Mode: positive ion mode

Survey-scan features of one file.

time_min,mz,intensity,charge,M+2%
0.07,291.968,3.5e3,-,-
0.09,260.925,2.1e3,-,-
0.10,165.047,3.9e3,-,-
0.11,194.154,4.3e3,-,-
0.11,291.964,3.4e3,-,-
0.11,232.930,6.6e3,-,-
0.12,271.916,3.6e3,-,-
0.14,126.989,2.8e3,-,-
0.15,263.928,2.8e3,-,-
0.15,357.084,3.8e3,-,-
0.16,218.154,1.1e4,-,-
0.17,263.932,2.7e3,-,-
0.17,307.913,2.0e3,-,-
0.19,278.935,2.6e3,-,-
0.19,236.992,2.7e3,-,-
0.19,263.928,2.6e3,-,-
0.19,307.908,2.6e3,-,-
0.20,271.920,3.7e3,-,-
0.20,167.550,2.0e3,-,-
0.22,339.072,2.1e3,1,-
0.22,177.950,3.3e3,-,-
0.23,275.987,3.1e3,-,-
0.24,218.151,1.1e4,-,-
0.24,220.169,3.0e3,-,-
0.24,291.968,3.4e3,-,-
0.24,282.907,2.7e3,-,-
0.26,156.990,6.8e3,-,-
0.26,115.965,3.5e3,-,-
0.26,175.002,2.1e3,-,-
0.26,149.952,2.0e3,-,-
0.27,98.962,8.7e3,-,-
0.27,271.920,5.3e3,-,-
0.27,230.893,4.6e3,-,-
0.27,100.957,3.6e3,-,-
0.27,260.928,2.0e3,-,-
0.27,231.907,3.4e3,-,-
0.27,278.939,2.3e3,-,-
0.28,295.122,2.7e3,-,-
0.29,146.167,6.4e3,-,-
0.29,203.222,4.3e3,-,-
0.29,308.221,3.5e3,-,-
0.29,263.932,2.8e3,-,-
0.29,129.138,4.9e3,-,-
0.30,275.987,6.1e3,-,-
0.30,204.047,1.0e4,-,-
0.30,274.968,8.2e3,-,-
0.30,217.997,2.1e3,-,-
0.31,141.052,1.7e4,-,-
0.31,223.990,1.5e4,-,-
0.31,146.030,1.4e4,-,-
0.31,151.036,1.4e4,1,12
0.31,274.141,1.3e4,-,-
0.31,239.969,1.1e4,-,-
0.31,82.014,9.5e3,-,-
0.31,174.008,9.5e3,-,-
0.31,198.942,8.1e3,-,-
0.31,302.039,7.0e3,-,-
0.31,262.010,6.9e3,-,-
0.31,303.036,6.8e3,-,-
0.31,124.041,6.5e3,-,-
0.31,341.103,6.0e3,-,-
0.31,100.548,5.8e3,-,-
0.31,125.039,5.1e3,-,-
0.31,186.037,4.5e3,-,-
0.31,216.953,4.0e3,-,-
0.31,126.998,3.6e3,-,-
0.31,168.025,3.1e3,-,-
0.31,177.572,2.9e3,-,-
0.31,164.067,2.8e3,-,-
0.31,168.565,2.7e3,-,-
0.31,318.028,2.7e3,-,-
0.31,171.045,2.7e3,-,-
0.32,84.081,1.0e4,-,-
0.32,404.997,1.5e4,-,-
0.32,169.096,1.1e4,-,-
0.32,218.151,9.7e3,-,-
0.32,420.972,7.8e3,-,-
0.32,424.898,7.6e3,-,-
0.32,309.166,4.4e3,-,-
0.32,185.115,3.6e3,-,-
0.33,578.941,1.5e4,-,-
0.33,200.042,1.4e4,-,-
0.33,494.981,1.4e4,-,-
0.33,440.871,1.1e4,-,-
0.33,336.845,1.1e4,-,-
0.33,456.847,9.4e3,-,-
0.33,630.953,7.3e3,-,-
0.33,218.154,7.2e3,-,-
0.33,524.836,6.5e3,-,-
0.33,614.979,5.9e3,-,-
0.33,660.812,5.8e3,-,-
0.33,193.036,5.6e3,-,-
0.33,361.002,5.2e3,-,-
0.33,646.929,5.2e3,-,-
0.33,576.851,4.8e3,-,-
0.33,426.992,4.6e3,-,-
0.33,189.162,4.4e3,-,-
0.33,540.812,4.2e3,-,-
0.33,372.885,4.0e3,-,-
0.33,492.887,3.3e3,-,-
